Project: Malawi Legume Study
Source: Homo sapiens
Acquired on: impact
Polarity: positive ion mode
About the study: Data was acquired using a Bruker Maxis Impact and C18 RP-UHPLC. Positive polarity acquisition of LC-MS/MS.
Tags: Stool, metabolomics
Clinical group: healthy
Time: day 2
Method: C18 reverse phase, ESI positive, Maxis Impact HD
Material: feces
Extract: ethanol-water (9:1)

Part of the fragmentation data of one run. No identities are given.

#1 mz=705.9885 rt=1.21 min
644.012:1000 705.983:542 602.024:175 645.014:172 89.106:125 309.177:112 582.027:109 622.026:85 282.041:81 315.973:72

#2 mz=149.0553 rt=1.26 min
149.058:1000 105.032:142 121.028:52 122.060:52 126.035:50 131.050:48 99.001:47 105.010:47 132.004:43 132.100:43

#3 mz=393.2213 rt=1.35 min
391.208:1000 355.189:830 230.140:610 357.199:443 307.163:321 373.194:311 308.171:271 309.182:271 393.223:258 310.188:239

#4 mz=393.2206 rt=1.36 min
391.208:1000 355.186:633 230.139:577 309.183:366 307.163:341 373.199:216 393.226:188 357.203:177 374.208:177 229.157:162

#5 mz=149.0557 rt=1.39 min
149.059:1000 132.005:181 118.926:100 130.083:68 106.036:59 128.023:56 85.083:54 105.033:51 140.030:51 130.008:42

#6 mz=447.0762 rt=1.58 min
285.020:1000 156.011:275 287.015:197 254.102:180 318.071:131 445.243:104 286.023:98 285.995:76 395.012:76 375.960:72

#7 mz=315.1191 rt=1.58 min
149.059:1000 150.061:203 105.032:109 276.060:84 185.160:67 271.020:59 81.071:57 203.067:57 257.233:55 154.941:52

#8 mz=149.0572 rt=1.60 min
149.060:1000 105.033:226 130.079:74 125.003:64 106.037:61 131.998:61 146.027:56 130.029:53 130.047:45

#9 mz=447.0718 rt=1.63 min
285.018:1000 287.020:501 156.012:456 254.102:286 108.046:125 209.083:119 284.978:114 318.068:111 438.221:93 286.029:88

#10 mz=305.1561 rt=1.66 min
305.159:1000 129.101:132 278.978:123 145.102:109 205.092:109 99.056:106 178.998:85 286.156:85 188.070:79 166.995:76

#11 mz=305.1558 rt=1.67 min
305.155:1000 244.164:137 148.097:117 240.138:89 166.070:87 227.113:87 205.092:81 207.961:78 153.088:75 176.116:75

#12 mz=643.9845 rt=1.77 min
641.004:1000 602.021:534 641.500:299 641.759:171 622.018:153 594.658:150 570.207:142 254.078:132 366.216:132 435.976:128

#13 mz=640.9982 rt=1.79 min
641.002:1000 602.021:761 639.335:606 603.026:471 477.987:368 393.977:316 517.271:271 582.022:258 246.084:232 518.005:232

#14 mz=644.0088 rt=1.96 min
644.012:1000 641.007:217 602.020:116 126.052:35 543.039:26 641.515:26 642.003:25 314.171:24 341.210:24 622.023:23

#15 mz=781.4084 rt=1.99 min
781.403:1000 187.108:375 355.197:184 199.107:151 553.297:151 367.203:139 622.024:107 169.098:104 595.310:100 427.223:94

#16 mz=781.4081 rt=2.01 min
781.409:1000 187.108:493 367.201:256 199.107:226 553.297:172 355.195:168 622.043:112 229.117:87 204.082:78 258.143:74

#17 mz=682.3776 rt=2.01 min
682.372:1000 169.096:364 466.264:302 294.180:270 197.128:203 217.119:170 365.223:160 244.171:134 318.164:129 233.111:122

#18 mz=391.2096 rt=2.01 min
187.107:1000 199.107:317 367.198:248 141.103:166 240.101:144 229.114:132 119.003:119 181.099:119 339.205:119 355.199:119

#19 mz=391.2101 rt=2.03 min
187.109:1000 201.127:302 367.192:237 199.109:171 349.007:157 167.117:131 389.230:117 141.102:104 389.682:99 179.105:94

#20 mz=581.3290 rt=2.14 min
581.331:1000 213.126:318 169.131:256 169.096:214 466.276:164 510.285:164 198.138:113 578.288:111 369.938:106 369.215:101

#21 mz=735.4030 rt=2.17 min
371.198:1000 169.097:523 735.395:512 266.146:295 141.096:196 199.108:196 372.198:196 274.139:172 664.359:170 428.069:155

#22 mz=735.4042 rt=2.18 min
371.194:1000 735.405:661 169.097:297 372.198:253 141.101:237 365.218:214 274.133:196 266.150:166 337.218:104 582.190:104

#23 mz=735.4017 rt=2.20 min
371.193:1000 735.404:996 372.193:209 274.140:193 169.097:174 365.216:165 266.154:163 141.103:133 199.103:106 204.085:106

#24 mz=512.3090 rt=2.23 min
512.308:1000 217.119:882 169.133:851 197.128:836 296.199:309 316.190:140 126.054:127 204.084:127 245.125:118 385.211:113

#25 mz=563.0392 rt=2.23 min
293.016:1000 295.005:188 311.018:123 294.014:101 216.099:71 345.002:61 419.660:49 479.001:48 560.784:48 530.244:45

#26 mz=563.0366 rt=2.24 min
293.014:1000 294.015:183 295.010:118 311.029:96 271.036:79 198.109:67 156.003:47 383.716:47 561.226:45 325.086:43

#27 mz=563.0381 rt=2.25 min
293.014:1000 126.052:167 239.113:127 295.011:116 430.939:107 138.058:95 327.151:95 404.021:95 369.222:88 295.113:86

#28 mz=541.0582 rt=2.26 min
271.032:1000 156.012:521 116.027:202 209.100:158 273.026:130 204.085:105 376.167:100 120.081:94 269.079:94 519.931:94

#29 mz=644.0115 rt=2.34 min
644.014:1000 641.001:290 582.011:95 602.021:88 601.989:71 642.507:66 217.121:63 463.215:55 173.924:52 268.095:49

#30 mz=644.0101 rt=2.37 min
644.009:1000 215.137:136 640.998:80 602.023:66 342.118:53 637.986:53 337.006:52 216.139:49 641.355:49 290.872:46

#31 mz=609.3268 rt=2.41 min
609.323:1000 229.152:373 155.083:364 381.176:188 298.114:138 204.086:135 552.309:129 606.304:129 136.074:125 213.120:119

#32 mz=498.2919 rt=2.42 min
495.296:1000 496.295:537 225.090:182 86.096:127 183.148:117 182.081:101 155.118:100 326.209:100 187.110:92 466.273:92

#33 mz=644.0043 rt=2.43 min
640.996:1000 602.034:696 375.132:284 387.111:257 582.011:237 173.127:230 246.930:223 518.010:223 480.218:216 544.178:216

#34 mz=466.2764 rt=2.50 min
466.276:1000 415.760:173 457.269:171 86.095:140 416.253:136 171.115:132 185.054:132 147.113:129 201.121:114 311.159:114

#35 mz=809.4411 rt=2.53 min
215.138:1000 809.439:985 383.223:435 216.142:370 199.107:340 169.097:293 181.097:293 171.115:254 369.209:189 581.343:180

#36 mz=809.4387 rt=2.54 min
809.437:1000 215.138:901 367.201:463 199.107:340 216.144:151 169.098:149 181.100:147 383.225:136 643.998:134 171.116:121

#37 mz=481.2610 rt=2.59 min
481.264:1000 86.095:147 234.042:92 444.214:81 440.148:78 449.198:75 187.106:70 189.083:66 335.977:66 229.157:65

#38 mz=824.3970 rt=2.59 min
204.085:1000 366.139:777 138.055:766 168.065:688 545.293:433 181.097:395 512.190:279 312.187:243 367.140:234 771.465:231

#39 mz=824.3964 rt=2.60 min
138.055:1000 204.086:865 366.142:754 168.065:558 545.303:389 546.298:384 512.194:339 186.076:304 670.328:180 772.462:177

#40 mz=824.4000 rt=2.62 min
138.054:1000 204.085:834 366.143:509 512.203:353 589.319:336 168.061:329 545.294:315 771.463:304 144.062:294 126.053:253

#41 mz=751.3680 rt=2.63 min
366.139:1000 204.088:953 168.063:712 138.055:515 545.287:301 186.077:261 126.055:226 205.093:172 181.096:159 144.063:155

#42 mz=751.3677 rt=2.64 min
366.140:1000 138.055:635 204.085:370 545.297:310 168.066:257 367.144:238 186.076:151 126.055:141 199.107:123 312.192:90

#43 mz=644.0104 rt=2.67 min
644.010:1000 641.000:153 641.504:125 602.024:85 448.246:54 518.012:51 292.109:48 177.075:47 342.167:47 247.938:46

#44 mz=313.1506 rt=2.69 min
149.060:1000 120.082:762 86.095:191 121.082:148 166.082:141 84.082:110 223.164:83 295.010:81 161.090:78 185.061:72

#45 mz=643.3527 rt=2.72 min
643.354:1000 641.002:95 641.343:55 641.396:54 602.019:49 540.008:41 200.048:40 590.320:37 197.040:36 308.760:36

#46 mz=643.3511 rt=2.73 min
643.353:1000 640.994:154 602.026:92 641.512:91 601.226:59 603.021:54 75.044:52 157.980:52 120.003:51 316.057:51

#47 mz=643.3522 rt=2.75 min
643.354:1000 257.099:176 344.175:141 518.039:141 602.024:138 472.063:135 112.884:128 623.288:124 641.016:124 315.105:117

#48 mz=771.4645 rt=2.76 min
771.459:1000 545.298:520 312.192:182 181.096:159 199.109:136 366.140:115 427.217:105 227.179:103 234.108:99 294.180:99

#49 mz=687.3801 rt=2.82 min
687.371:1000 622.035:179 540.993:110 573.205:110 425.054:107 573.289:107 127.057:99 300.150:96 279.102:93 447.148:93

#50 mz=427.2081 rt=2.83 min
303.130:1000 427.209:895 258.133:323 304.139:179 425.195:179 139.062:118 172.096:112 120.083:109 247.098:105 313.116:99

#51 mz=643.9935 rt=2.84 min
641.012:1000 602.014:361 168.058:298 379.206:234 125.046:228 404.150:228 209.104:222 486.250:222 207.089:209 622.295:209

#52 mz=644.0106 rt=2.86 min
644.012:1000 640.999:115 602.033:95 641.378:79 110.072:54 622.030:50 369.124:48 137.051:47 285.071:47 340.126:47

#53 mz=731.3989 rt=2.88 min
731.403:1000 327.010:67 395.172:47 169.054:45 729.429:44 190.120:43 324.142:43 729.870:41 279.126:40 288.142:39

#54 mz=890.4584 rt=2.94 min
890.463:1000 227.102:567 199.109:315 457.264:306 366.129:228 406.200:198 186.088:186 138.059:177 204.097:141 458.262:141

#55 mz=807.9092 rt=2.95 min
366.138:1000 138.054:551 204.085:551 168.064:427 186.075:283 126.056:233 658.366:168 367.143:128 659.387:99 807.898:89

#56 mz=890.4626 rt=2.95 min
890.464:1000 457.265:454 276.136:299 227.101:271 120.081:245 458.272:178 199.112:175 259.111:173 339.206:155 773.393:121

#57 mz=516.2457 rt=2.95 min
260.125:1000 516.245:885 392.167:608 514.219:203 259.123:185 261.133:185 384.196:159 393.180:148 215.138:132 187.096:123

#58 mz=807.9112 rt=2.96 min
366.141:1000 168.066:348 204.087:346 138.055:333 726.886:284 644.016:277 186.076:262 367.143:246 804.369:168 199.110:162

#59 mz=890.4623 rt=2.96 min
890.459:1000 457.264:582 227.101:269 120.081:253 287.130:138 622.029:124 597.332:108 276.135:102 872.457:100 199.105:96

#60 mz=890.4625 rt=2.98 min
890.463:1000 457.267:418 333.158:186 165.100:127 366.143:100 312.194:98 254.036:95 274.099:95 362.087:95 276.137:91

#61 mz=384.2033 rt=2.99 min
260.124:1000 384.203:995 261.128:144 320.025:87 355.113:85 382.169:80 201.114:75 215.128:75 232.108:67 185.082:64

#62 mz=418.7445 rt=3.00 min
294.158:1000 299.133:249 129.099:201 313.168:201 89.062:197 193.096:194 271.145:178 293.147:175 283.106:142 410.736:129

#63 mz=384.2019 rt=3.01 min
260.127:1000 384.204:575 261.136:191 217.093:115 120.083:99 215.129:92 237.163:76 115.091:68 379.918:68 370.020:59

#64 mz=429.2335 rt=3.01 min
303.133:1000 427.211:670 160.130:536 304.136:441 86.097:396 231.171:354 144.083:137 282.980:113 161.136:106 206.062:106

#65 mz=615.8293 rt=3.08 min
245.938:1000 331.956:758 243.941:703 558.019:566 247.932:562 269.936:520 393.970:512 287.949:508 290.927:508 212.910:465

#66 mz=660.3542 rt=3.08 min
229.155:1000 157.060:352 660.362:352 622.042:324 228.096:320 268.126:304 343.131:255 226.155:235 493.300:219 286.141:206

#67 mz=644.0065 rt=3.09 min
644.012:1000 641.002:247 602.023:192 641.498:143 211.130:110 408.236:86 413.246:80 136.072:78 247.928:78 617.955:74

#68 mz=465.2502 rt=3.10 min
465.247:1000 302.099:427 454.264:174 337.104:171 303.186:147 381.986:136 227.080:133 462.749:130 413.218:123 255.113:116

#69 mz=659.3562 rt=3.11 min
659.357:1000 229.154:442 226.155:328 376.232:243 159.082:196 493.292:164 129.101:151 246.072:151 125.033:139 157.099:136

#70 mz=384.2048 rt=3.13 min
260.128:1000 384.206:383 261.133:253 382.228:218 201.112:149 259.129:143 263.124:127 138.126:113 246.777:113 166.084:99

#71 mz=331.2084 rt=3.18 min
331.208:1000 149.058:240 329.182:50 165.059:27 304.834:24 289.170:23 234.174:22 318.913:22 228.187:22 239.167:22

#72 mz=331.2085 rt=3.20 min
331.210:1000 149.061:305 329.190:77 329.084:34 231.012:33 298.940:33 183.128:31 227.124:31 146.059:30 214.127:30

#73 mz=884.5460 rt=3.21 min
884.544:1000 658.368:390 199.110:325 659.376:319 181.097:272 426.236:217 233.150:207 545.287:173 138.059:164 312.197:155

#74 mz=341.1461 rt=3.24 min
341.141:1000 217.068:230 143.003:165 147.063:112 190.048:106 264.093:93 167.143:84 211.891:84 313.192:84 227.036:81

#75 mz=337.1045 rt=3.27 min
337.105:1000 303.134:100 257.130:50 164.071:31 229.131:21 85.027:20 173.134:20 188.069:20 86.098:19 174.080:19

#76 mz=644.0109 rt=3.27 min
644.012:1000 641.000:305 602.020:176 571.569:124 501.981:121 301.118:112 416.664:102 458.076:98 641.271:98 323.095:93

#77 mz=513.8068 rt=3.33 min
133.086:1000 89.057:986 505.294:921 188.103:474 505.799:427 232.127:375 299.138:252 254.146:229 513.809:225 177.112:222

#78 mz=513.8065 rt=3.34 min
133.085:1000 505.290:725 89.059:567 188.106:551 276.156:402 159.086:370 506.292:370 254.141:362 222.920:323 271.106:323

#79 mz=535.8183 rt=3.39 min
243.116:1000 255.111:845 343.165:768 297.127:529 188.102:522 519.197:471 227.111:432 527.304:394 133.088:374 177.110:335

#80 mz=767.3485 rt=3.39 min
519.195:1000 767.347:524 520.201:168 521.207:108 765.325:105 501.188:88 343.162:74 642.268:68 497.759:65 502.500:52

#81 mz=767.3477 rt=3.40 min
519.201:1000 767.353:599 520.202:463 521.200:155 343.166:113 385.168:101 644.283:84 225.147:79 620.029:67 642.274:66

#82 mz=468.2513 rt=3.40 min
468.250:1000 344.174:562 285.159:388 345.176:302 343.161:135 271.141:128 344.080:102 367.127:99 199.178:94 270.136:89

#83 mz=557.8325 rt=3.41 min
133.085:1000 549.812:516 144.075:350 89.057:304 549.319:277 547.370:231 232.131:227 86.096:215 277.096:200 210.126:181

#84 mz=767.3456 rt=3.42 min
519.197:1000 767.348:743 520.205:343 343.166:194 642.260:169 385.177:123 643.269:103 521.203:85 765.344:74 644.315:65

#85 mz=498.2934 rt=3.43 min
339.166:1000 101.070:427 340.173:380 498.289:303 197.130:262 160.133:253 271.163:244 288.193:237 183.114:229 270.181:222

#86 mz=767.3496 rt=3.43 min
519.199:1000 767.349:771 520.201:334 343.170:155 385.179:119 501.184:89 521.202:88 386.182:87 164.070:79 642.265:71

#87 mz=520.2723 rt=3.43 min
520.274:1000 343.166:145 251.094:118 460.125:116 227.119:110 330.148:104 514.694:104 432.205:95 230.924:92 363.072:92

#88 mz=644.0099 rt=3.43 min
644.009:1000 641.007:134 562.015:110 602.017:105 542.217:103 634.338:101 641.380:96 228.982:89 325.022:89 326.072:84

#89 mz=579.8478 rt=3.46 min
299.137:1000 177.114:842 133.083:822 571.331:763 188.100:554 571.829:535 232.129:515 117.092:475 498.281:465 144.078:455

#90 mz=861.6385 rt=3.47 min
608.335:1000 634.343:958 159.093:895 859.394:833 170.061:791 537.776:771 450.017:729 321.114:708 422.276:708 506.762:708

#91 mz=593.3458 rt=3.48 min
133.085:1000 89.059:691 144.076:364 188.102:289 177.115:257 221.136:225 124.080:199 283.169:173 326.217:162 134.088:159

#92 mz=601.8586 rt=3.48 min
601.856:1000 593.345:846 133.085:620 593.852:617 177.113:451 599.890:451 89.059:365 276.150:237 210.117:214 243.153:192

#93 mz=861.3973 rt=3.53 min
861.398:1000 136.075:293 120.081:239 746.343:234 159.090:229 530.248:224 197.100:209 429.095:199 822.290:194 778.887:189

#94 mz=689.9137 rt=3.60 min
689.907:1000 120.082:411 133.085:381 622.030:351 136.078:259 678.913:241 159.090:235 130.068:211 144.077:196 688.412:188

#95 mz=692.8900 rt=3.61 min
692.891:1000 689.903:596 130.065:568 133.084:299 689.516:299 689.321:289 690.408:186 622.031:166 690.111:166 690.910:163

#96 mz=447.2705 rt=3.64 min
447.269:1000 317.152:118 445.267:89 299.141:84 146.097:78 241.195:78 430.235:65 318.675:58 297.138:55 375.959:55

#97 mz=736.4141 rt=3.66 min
736.418:1000 733.940:486 734.460:217 725.421:170 133.088:133 733.430:133 265.167:127 192.047:121 712.665:121 734.400:118

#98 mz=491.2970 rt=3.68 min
133.084:1000 177.114:965 89.058:845 155.100:836 221.137:499 146.095:299 124.081:279 80.053:240 166.090:202 135.106:179

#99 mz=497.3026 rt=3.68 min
89.059:1000 133.085:834 177.110:573 124.080:284 102.069:231 146.094:226 199.127:224 144.078:208 166.089:156 303.132:142

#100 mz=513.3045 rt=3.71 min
133.086:1000 89.059:621 155.099:413 177.112:399 232.131:319 210.116:239 102.067:211 199.123:211 166.089:208 144.077:202

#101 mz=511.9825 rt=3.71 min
133.086:1000 89.060:696 177.113:371 353.185:323 80.054:267 166.092:240 210.122:205 221.139:195 102.068:189 188.103:179

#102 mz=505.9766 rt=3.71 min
133.087:1000 89.060:581 102.067:458 177.113:377 155.098:352 80.054:213 199.123:211 146.094:199 221.146:190 124.081:188

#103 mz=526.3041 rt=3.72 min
133.087:1000 89.060:917 177.112:568 523.376:443 221.142:352 166.090:330 124.082:307 188.107:264 144.075:259 102.068:253

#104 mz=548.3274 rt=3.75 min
546.353:1000 133.085:261 510.334:206 156.076:201 89.059:197 492.320:185 166.092:184 177.113:172 188.103:129 528.350:123

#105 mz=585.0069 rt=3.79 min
343.163:1000 585.003:658 133.088:495 166.091:405 210.118:361 144.078:285 188.105:277 578.018:274 221.136:247 254.143:228

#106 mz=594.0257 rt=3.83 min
343.165:1000 591.318:374 344.169:266 592.322:165 89.059:147 133.087:121 177.113:87 345.172:68 164.071:44 199.126:41

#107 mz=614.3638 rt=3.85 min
133.086:1000 89.059:990 177.112:542 221.142:335 166.091:320 188.103:297 144.076:234 199.125:232 124.083:211 146.090:152

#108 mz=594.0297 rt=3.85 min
343.165:1000 591.318:465 592.323:278 344.169:254 133.085:68 467.244:53 164.070:51 211.125:46 466.238:42 89.058:37

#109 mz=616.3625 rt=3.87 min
540.006:1000 245.938:935 331.952:793 287.948:759 475.993:755 133.086:729 393.970:718 246.919:638 269.935:620 413.977:610

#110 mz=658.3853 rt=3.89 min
133.086:1000 89.059:676 658.375:657 656.736:521 177.112:446 188.106:291 144.073:263 653.027:253 166.089:246 210.116:237

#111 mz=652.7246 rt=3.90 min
133.084:1000 177.111:838 89.059:766 221.135:341 199.123:260 102.067:187 337.103:185 124.080:163 155.097:151 338.109:137

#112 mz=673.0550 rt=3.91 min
89.058:1000 673.052:669 166.086:496 666.047:398 133.085:395 177.112:395 144.073:327 210.118:320 666.402:312 665.731:290

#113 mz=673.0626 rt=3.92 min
89.059:1000 177.109:891 133.084:799 120.076:284 221.136:242 673.054:229 671.406:208 204.086:188 210.117:188 144.077:185

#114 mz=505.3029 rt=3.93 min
133.085:1000 89.059:789 177.109:566 80.054:300 166.089:252 155.101:205 102.066:194 124.080:182 221.135:182 188.105:165

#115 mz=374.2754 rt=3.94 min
355.262:1000 356.265:312 374.275:118 213.162:83 159.116:70 133.100:56 185.131:56 145.101:54 313.216:50 337.248:49

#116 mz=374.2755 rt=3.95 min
355.262:1000 356.264:298 374.276:119 213.163:70 145.100:67 337.250:55 199.147:55 119.085:52 133.100:50 247.167:48

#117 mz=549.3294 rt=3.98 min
133.086:1000 89.059:709 177.112:542 124.080:363 221.139:347 155.100:288 102.066:276 188.105:217 146.092:208 166.091:165

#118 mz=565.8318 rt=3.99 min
133.086:1000 89.059:892 177.112:583 188.103:424 144.077:318 166.090:309 254.142:257 265.145:251 210.120:237 495.321:236
